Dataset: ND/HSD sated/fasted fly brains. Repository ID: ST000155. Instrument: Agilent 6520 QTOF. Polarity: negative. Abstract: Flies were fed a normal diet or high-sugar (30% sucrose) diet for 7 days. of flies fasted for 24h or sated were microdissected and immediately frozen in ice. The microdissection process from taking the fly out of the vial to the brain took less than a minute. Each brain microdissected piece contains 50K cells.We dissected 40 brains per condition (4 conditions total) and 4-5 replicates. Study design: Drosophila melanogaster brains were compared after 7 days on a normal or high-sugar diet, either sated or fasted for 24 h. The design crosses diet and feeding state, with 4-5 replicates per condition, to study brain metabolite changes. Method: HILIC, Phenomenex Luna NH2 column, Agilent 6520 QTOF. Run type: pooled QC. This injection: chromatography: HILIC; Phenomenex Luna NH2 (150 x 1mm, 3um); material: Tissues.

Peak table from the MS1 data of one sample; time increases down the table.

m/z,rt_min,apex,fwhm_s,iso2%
227.199,11.95,8.1e2,7,-
281.084,12.08,7.0e2,35,-
193.054,12.10,1.0e3,47,-
347.129,12.20,9.1e2,8,-
218.007,12.21,1.1e3,8,-
296.054,12.21,8.1e2,15,-
247.040,12.23,7.9e2,24,-
239.039,12.25,1.2e3,59,-
236.065,12.33,7.4e2,37,-
202.988,12.35,1.2e3,52,-
173.006,12.35,7.8e2,30,-
235.181,12.38,6.9e2,14,-
510.942,12.48,7.7e2,9,-
232.924,12.50,1.0e3,35,-
520.267,12.51,2.9e3,19,-
521.272,12.56,9.9e2,20,-
347.134,12.60,7.8e2,42,-
137.034,12.60,7.2e2,46,-
155.064,12.63,2.3e3,82,-
176.044,12.63,1.5e3,62,-
254.962,12.65,7.5e2,31,-
665.213,12.66,2.5e3,17,-
242.175,12.66,1.3e3,27,-
171.137,12.66,1.1e3,109,-
218.007,12.66,9.9e2,12,-
235.180,12.68,8.9e2,13,-
223.020,12.68,7.8e2,30,-
255.230,12.70,2.1e3,9,-
376.101,12.70,1.3e3,14,-
1041.041,12.73,1.4e3,342,-
247.039,12.73,8.4e2,8,-
968.006,12.73,7.7e2,42,-
199.169,12.75,8.5e2,53,-
154.174,12.75,6.9e2,80,-
218.008,12.76,7.6e2,17,-
145.059,12.78,1.0e3,17,-
666.216,12.78,7.7e2,18,-
518.253,12.81,2.0e3,23,-
227.200,12.81,8.4e2,52,-
232.923,12.83,1.2e3,19,-
